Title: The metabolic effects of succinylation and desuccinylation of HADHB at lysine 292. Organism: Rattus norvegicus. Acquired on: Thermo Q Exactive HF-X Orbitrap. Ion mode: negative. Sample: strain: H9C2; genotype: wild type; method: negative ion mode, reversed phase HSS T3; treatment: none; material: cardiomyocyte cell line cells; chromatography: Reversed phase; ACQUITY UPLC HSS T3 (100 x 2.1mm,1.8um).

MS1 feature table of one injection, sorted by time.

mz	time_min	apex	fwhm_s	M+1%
394.2980	8.48	1.4e6	4	-
225.0617	8.48	9.8e5	5	-
321.2798	8.48	6.0e5	7	-
760.5253	8.48	4.6e5	12	-
373.0435	8.49	2.9e6	17	30
324.2620	8.49	6.6e5	5	-
327.2896	8.49	4.8e5	12	-
341.2699	8.51	1.7e6	6	-
307.2994	8.51	8.9e5	5	-
369.3360	8.51	5.8e5	5	-
427.2982	8.52	1.4e6	12	40
396.3470	8.52	5.6e5	5	-
130.0400	8.53	6.3e6	3	-
118.0397	8.53	4.3e6	3	-
133.0507	8.53	4.2e6	3	-
157.0510	8.53	4.1e6	4	-
172.0618	8.53	3.7e6	5	-
120.0557	8.53	3.4e6	4	-
171.0665	8.53	2.9e6	4	-
132.0555	8.53	2.9e6	3	-
186.0773	8.53	2.8e6	4	-
92.0242	8.53	2.8e6	3	-
147.0666	8.53	2.7e6	4	-
90.0085	8.53	2.5e6	3	-
213.0888	8.53	2.4e6	7	-
134.0348	8.53	2.1e6	4	-
91.0292	8.53	2.1e6	8	-
121.0506	8.53	2.0e6	4	-
159.0669	8.53	1.9e6	4	-
116.0241	8.53	1.8e6	15	-
109.0395	8.53	1.8e6	4	-
124.0505	8.53	1.8e6	4	-
198.0782	8.53	1.6e6	6	-
205.0727	8.53	1.5e6	5	-
184.0621	8.53	1.4e6	8	-
158.0460	8.53	1.4e6	9	-
225.0884	8.53	1.3e6	5	-
135.0298	8.53	1.2e6	3	-
173.0458	8.53	1.1e6	5	-
148.0509	8.53	9.1e5	5	-
169.0509	8.53	8.3e5	5	-
161.0825	8.53	7.5e5	9	-
175.0613	8.53	7.2e5	5	-
120.0192	8.53	7.0e5	7	-
159.0303	8.53	7.0e5	4	-
155.0347	8.53	6.9e5	3	-
112.0506	8.53	6.9e5	6	-
149.0460	8.53	6.7e5	4	-
95.0240	8.53	4.5e5	18	-
627.5584	8.54	1.8e6	4	-
394.2772	8.54	1.6e6	4	-
382.2972	8.56	1.1e6	5	-
297.2793	8.58	3.2e6	4	22
408.3130	8.58	7.3e5	3	-
790.5467	8.58	6.1e5	5	-
137.0234	8.58	5.1e5	21	-
89.0235	8.60	5.3e6	10	-
421.3685	8.60	6.0e5	9	31
250.1439	8.60	5.2e5	15	-
134.0348	8.61	2.0e6	3	-
107.0242	8.61	1.3e6	3	-
311.2948	8.61	9.1e5	8	21
141.0158	8.61	8.6e5	19	-
425.2015	8.61	7.7e5	4	-
299.2411	8.61	7.2e5	5	-
233.1535	8.61	6.9e5	14	-
182.9880	8.62	1.9e6	21	-
307.2994	8.62	7.1e5	4	-
147.0838	8.62	6.0e5	5	-
166.0397	8.63	9.5e5	6	-
339.2900	8.63	9.4e5	4	-
481.2672	8.63	6.4e5	7	-
367.3213	8.65	2.3e6	6	29
795.1499	8.65	6.9e5	8	-
383.1896	8.66	1.6e6	5	-
418.2978	8.66	1.2e6	10	-
384.2582	8.66	1.0e6	26	-
689.1185	8.66	7.0e5	26	-
416.2846	8.66	4.7e5	6	-
423.3841	8.66	4.7e5	5	-
319.2403	8.67	5.1e6	5	24
774.5339	8.67	3.2e6	8	-
446.3762	8.67	1.4e6	5	43
444.3130	8.67	1.3e6	19	-
282.0174	8.67	6.1e5	8	-
429.3026	8.67	5.5e5	7	-
866.4984	8.67	4.6e5	5	-
157.0511	8.69	4.8e6	3	-
172.0619	8.69	4.5e6	3	-
133.0508	8.69	4.4e6	3	-
130.0400	8.69	4.2e6	4	-
186.0772	8.69	4.0e6	4	-
171.0667	8.69	3.4e6	3	-
92.0242	8.69	3.2e6	3	-
121.0507	8.69	3.1e6	3	-
132.0555	8.69	3.1e6	3	-
118.0397	8.69	3.0e6	3	-
120.0557	8.69	2.9e6	3	-
147.0666	8.69	2.8e6	3	-
152.0009	8.69	2.6e6	52	-
159.0665	8.69	2.3e6	3	-
90.0086	8.69	2.3e6	3	-
134.0348	8.69	2.3e6	3	-
213.0885	8.69	2.2e6	4	-
198.0784	8.69	2.1e6	5	-
163.0615	8.69	2.1e6	3	-
116.0241	8.69	1.9e6	6	-
225.0885	8.69	1.7e6	3	-
108.0194	8.69	1.5e6	4	-
122.0347	8.69	1.4e6	3	-
109.0396	8.69	1.4e6	3	-
205.0724	8.69	1.4e6	3	-
184.0619	8.69	1.3e6	3	-
136.8909	8.69	1.2e6	8	-
200.0933	8.69	1.1e6	4	-
124.0506	8.69	1.1e6	6	-
173.0456	8.69	7.9e5	6	-
119.9748	8.69	7.2e5	14	-
147.0297	8.69	6.8e5	5	-
94.0036	8.69	6.7e5	3	-
187.0611	8.69	5.2e5	9	-
134.8935	8.70	3.5e6	7	-
284.5178	8.70	5.6e5	8	-
135.8938	8.70	5.5e5	5	-
796.1497	8.70	5.0e5	7	-
356.2634	8.71	4.7e6	23	-
377.2822	8.71	1.6e6	3	-
625.5778	8.71	1.1e6	3	-
557.4213	8.71	9.5e5	8	37
115.0026	8.71	4.6e5	23	-
574.4966	8.73	2.3e6	5	-
299.0251	8.73	2.0e6	4	-
379.3194	8.73	1.8e6	5	-
371.0654	8.73	1.3e6	4	-
576.4978	8.73	9.5e5	3	-
720.4945	8.74	6.6e6	4	44
819.5137	8.74	6.2e6	4	45
764.5270	8.74	5.8e6	7	46
742.5399	8.74	5.8e6	6	-
401.3268	8.74	5.6e6	3	-
127.0004	8.74	5.3e6	2	-
744.5522	8.74	5.2e6	6	-
771.5144	8.74	5.1e6	3	-
775.5392	8.74	5.1e6	5	-
745.5000	8.74	4.6e6	6	-
287.9930	8.74	4.4e6	5	-
716.5239	8.74	3.6e6	7	51
736.5277	8.74	3.6e6	4	-
367.3588	8.74	3.6e6	4	21
726.5436	8.74	3.2e6	6	-
283.2340	8.74	2.8e6	8	-
821.5316	8.74	2.4e6	5	-
719.4889	8.74	2.2e6	3	-
343.2850	8.74	2.2e6	8	-
297.2783	8.74	2.1e6	4	-
762.5149	8.74	2.0e6	6	-
297.2423	8.74	1.9e6	20	32
237.0908	8.74	1.9e6	4	-
760.5183	8.74	1.8e6	6	-
793.5027	8.74	1.8e6	8	-
295.2633	8.74	1.7e6	5	-
795.5109	8.74	1.5e6	8	-
817.5023	8.74	1.4e6	5	-
241.0562	8.74	1.3e6	5	-
796.5234	8.74	1.3e6	8	-
225.0240	8.74	1.2e6	4	-
865.4998	8.74	1.1e6	8	-
745.5672	8.74	1.0e6	6	-
83.1699	8.74	9.9e5	6	-
299.0053	8.75	6.0e6	2	-
316.9776	8.75	5.0e6	3	-
269.2489	8.75	4.5e6	11	-
457.2261	8.75	4.0e6	3	-
317.9761	8.75	3.5e6	2	-
134.8641	8.75	3.3e6	10	-
132.8665	8.75	3.1e6	9	-
398.9813	8.75	2.7e6	2	-
318.9740	8.75	2.0e6	2	-
390.2677	8.75	1.7e6	5	-
462.2981	8.75	1.4e6	5	-
501.2801	8.75	1.3e6	4	-
171.0271	8.75	1.2e6	8	-
136.8616	8.75	1.2e6	9	-
325.1845	8.76	6.1e6	4	18
459.2267	8.76	5.9e6	3	23
408.9383	8.76	5.8e6	2	-
339.1986	8.76	5.4e6	5	18
410.9343	8.76	4.2e6	3	-
230.9791	8.76	3.9e6	4	-
291.9876	8.76	3.5e6	4	-
249.9782	8.76	3.0e6	5	-
776.5535	8.76	2.9e6	10	-
411.9370	8.76	2.4e6	2	-
311.1682	8.76	2.4e6	5	-
390.9634	8.76	1.6e6	2	-
293.1782	8.76	1.4e6	4	-
374.9886	8.76	1.1e6	3	-
271.2278	8.76	9.8e5	16	-
207.9335	8.76	9.3e5	5	-
452.2770	8.76	7.1e5	5	-
